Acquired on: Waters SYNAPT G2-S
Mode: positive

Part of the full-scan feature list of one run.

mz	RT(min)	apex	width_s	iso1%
277.143	5.11	1.0e3	20	-
142.966	5.11	9.7e2	128	-
286.920	5.11	9.1e2	121	-
309.937	5.11	6.8e2	161	-
201.887	5.11	4.1e2	53	-
149.907	5.11	4.0e2	68	-
251.906	5.11	4.0e2	33	-
307.860	5.11	3.7e2	64	-
116.951	5.11	3.4e2	43	-
195.930	5.11	3.1e2	33	-
178.124	5.11	2.9e2	25	-
253.142	5.16	2.3e3	28	-
126.971	5.16	1.6e3	203	-
250.900	5.16	1.4e3	124	-
114.971	5.16	9.2e2	104	-
232.985	5.16	4.5e2	40	-
140.995	5.16	2.6e2	23	-
158.961	5.24	9.5e2	198	-
144.992	5.24	7.5e2	149	-
270.908	5.24	5.4e2	64	-
188.938	5.24	3.9e2	72	-
423.126	5.30	1.7e3	20	-
133.065	5.30	1.3e3	28	-
136.931	5.30	1.1e3	194	-
181.933	5.30	9.8e2	136	-
269.910	5.30	8.1e2	104	-
290.857	5.30	5.0e2	89	-
297.167	5.36	2.5e3	31	-
203.107	5.36	2.1e3	25	-
175.075	5.36	2.0e3	20	-
153.023	5.36	9.4e2	25	-
217.087	5.36	6.6e2	56	-
237.935	5.36	6.4e2	44	-
425.140	5.44	1.6e3	43	-
245.895	5.44	1.5e3	40	-
254.025	5.44	9.3e2	28	-
210.034	5.44	4.7e2	44	-
287.917	5.44	4.4e2	72	-
168.101	5.44	3.4e2	23	-
116.975	5.44	3.2e2	56	-
209.939	5.49	1.2e3	84	-
279.864	5.49	4.2e2	77	-
210.940	5.49	2.6e2	53	-
160.098	5.49	2.2e2	44	-
236.938	5.57	1.4e3	96	-
298.199	5.57	1.2e3	16	-
331.208	5.57	4.1e2	20	-
261.146	5.57	3.0e2	28	-
239.059	5.63	1.1e3	40	-
305.185	5.63	9.9e2	73	-
209.928	5.63	7.9e2	124	-
195.136	5.63	5.6e2	20	-
133.912	5.63	2.9e2	56	-
373.146	5.71	9.9e2	20	-
145.065	5.77	1.6e3	28	-
345.188	5.77	1.4e3	25	-
405.113	5.77	1.0e3	32	-
369.151	5.83	1.8e3	20	-
455.191	5.83	1.6e3	32	-
363.103	5.83	1.6e3	49	-
149.059	5.83	1.6e3	15	-
289.104	5.83	1.3e3	33	-
170.094	5.83	9.7e2	12	-
167.070	5.83	9.3e2	29	-
203.107	5.91	2.2e3	20	-
232.996	5.91	1.8e3	29	-
229.157	5.91	1.4e3	62	-
209.115	5.91	1.1e3	54	-
207.112	5.91	9.1e2	20	-
255.173	5.91	7.5e2	29	-
245.117	5.96	2.0e3	22	-
205.087	5.96	1.8e3	37	-
479.150	5.96	1.2e3	20	-
137.096	5.96	1.1e3	41	-
488.247	5.96	9.4e2	29	-
461.140	5.96	8.0e2	45	-
333.134	5.96	5.3e2	42	-
473.139	5.96	4.8e2	37	-
247.094	6.05	2.5e3	25	-
427.156	6.05	2.2e3	20	-
411.198	6.05	2.1e3	29	-
535.212	6.05	1.8e3	20	-
239.163	6.05	1.1e3	29	-
236.168	6.05	1.1e3	45	-
105.070	6.10	2.3e3	46	-
471.218	6.10	1.8e3	37	-
433.145	6.10	1.4e3	24	-
367.206	6.10	1.3e3	32	-
203.070	6.19	2.5e3	32	-
187.148	6.19	2.0e3	58	-
483.144	6.19	1.8e3	17	-
263.126	6.19	1.6e3	32	-
235.095	6.19	1.4e3	24	-
317.146	6.19	1.4e3	29	-
161.096	6.24	2.2e3	29	-
479.185	6.24	2.0e3	32	-
447.163	6.24	1.9e3	34	-
359.262	6.24	1.1e3	25	-
167.106	6.30	2.5e3	32	-
297.167	6.30	2.5e3	29	-
273.220	6.30	2.5e3	24	-
281.172	6.30	2.4e3	29	-
251.179	6.30	2.3e3	25	-
165.070	6.30	2.3e3	24	-
149.133	6.30	1.8e3	70	-
177.127	6.30	1.2e3	74	-
527.243	6.30	1.1e3	32	-
438.180	6.30	1.1e3	54	-
203.143	6.30	9.5e2	86	-
521.197	6.30	8.3e2	24	-
173.096	6.30	8.1e2	61	-
159.080	6.30	7.7e2	46	-
249.184	6.39	1.0e3	65	-
233.079	6.39	9.3e2	49	-
181.103	6.39	6.0e2	42	-
283.150	6.44	2.1e3	32	-
193.122	6.44	1.5e3	58	-
163.112	6.44	1.1e3	71	-
325.161	6.44	8.0e2	17	-
363.177	6.44	7.9e2	61	-
172.976	6.53	2.5e3	61	-
155.086	6.53	2.4e3	29	-
263.163	6.53	2.0e3	46	-
449.141	6.53	2.0e3	29	-
509.268	6.53	1.7e3	29	-
249.147	6.53	1.6e3	29	-
135.080	6.53	1.6e3	24	-
377.195	6.53	1.5e3	32	-
337.161	6.53	1.3e3	25	-
147.080	6.53	1.3e3	53	-
335.184	6.53	1.1e3	46	-
205.122	6.53	1.0e3	101	-
187.112	6.53	1.0e3	53	-
189.127	6.53	8.6e2	74	-
531.214	6.59	2.5e3	36	-
163.075	6.59	2.4e3	34	-
319.153	6.59	2.0e3	24	-
107.086	6.59	1.7e3	66	-
109.101	6.59	1.6e3	53	-
277.215	6.59	1.5e3	25	-
333.205	6.59	1.3e3	29	-
315.194	6.59	1.3e3	29	-
305.187	6.59	1.1e3	37	-
339.178	6.59	1.0e3	69	-
217.031	6.67	2.4e3	49	-
215.106	6.67	1.4e3	37	-
553.257	6.67	1.1e3	41	-
429.207	6.67	9.9e2	16	-
307.188	6.73	1.8e3	16	-
443.186	6.73	1.7e3	25	-
461.175	6.73	1.4e3	29	-
481.203	6.73	1.3e3	62	-
513.225	6.73	8.9e2	24	-
329.171	6.73	8.8e2	29	-
275.200	6.73	8.3e2	54	-
351.178	6.73	6.1e2	49	-
483.218	6.78	2.5e3	24	-
175.112	6.78	2.4e3	20	-
321.166	6.78	2.2e3	16	-
173.133	6.78	2.1e3	29	-
185.132	6.78	2.0e3	49	-
119.086	6.78	2.0e3	83	-
281.226	6.78	2.0e3	42	-
259.168	6.78	1.9e3	24	-
171.117	6.78	1.9e3	53	-
227.179	6.78	1.9e3	46	-
465.208	6.78	1.7e3	29	-
273.184	6.78	1.6e3	29	-
207.138	6.78	1.5e3	20	-
309.166	6.78	1.5e3	17	-
175.148	6.78	1.5e3	78	-
221.153	6.78	1.4e3	71	-
371.257	6.78	1.1e3	40	-
161.132	6.87	1.9e3	66	-
354.134	6.87	1.8e3	42	-
144.991	6.87	1.6e3	17	-
509.234	6.87	1.6e3	49	-
303.194	6.87	1.5e3	24	-
195.138	6.87	1.3e3	54	-
393.222	6.87	1.1e3	46	-
349.199	6.87	1.0e3	54	-
137.097	6.87	7.8e2	44	-
337.197	6.87	7.2e2	37	-
166.085	6.87	6.6e2	36	-
517.236	6.87	4.8e2	57	-
283.241	6.93	2.3e3	20	-
350.231	6.93	1.8e3	12	-
323.183	6.93	1.5e3	66	-
179.143	6.93	1.4e3	34	-
537.263	6.93	1.3e3	20	-
355.208	6.93	9.9e2	34	-
305.172	6.93	8.7e2	74	-
519.254	6.93	4.9e2	45	-
511.249	7.01	2.4e3	32	-
291.157	7.01	1.8e3	36	-
455.223	7.01	1.8e3	29	-
215.179	7.01	1.4e3	37	-
243.210	7.01	8.2e2	24	-
265.143	7.01	8.0e2	25	-
199.148	7.06	2.3e3	36	-
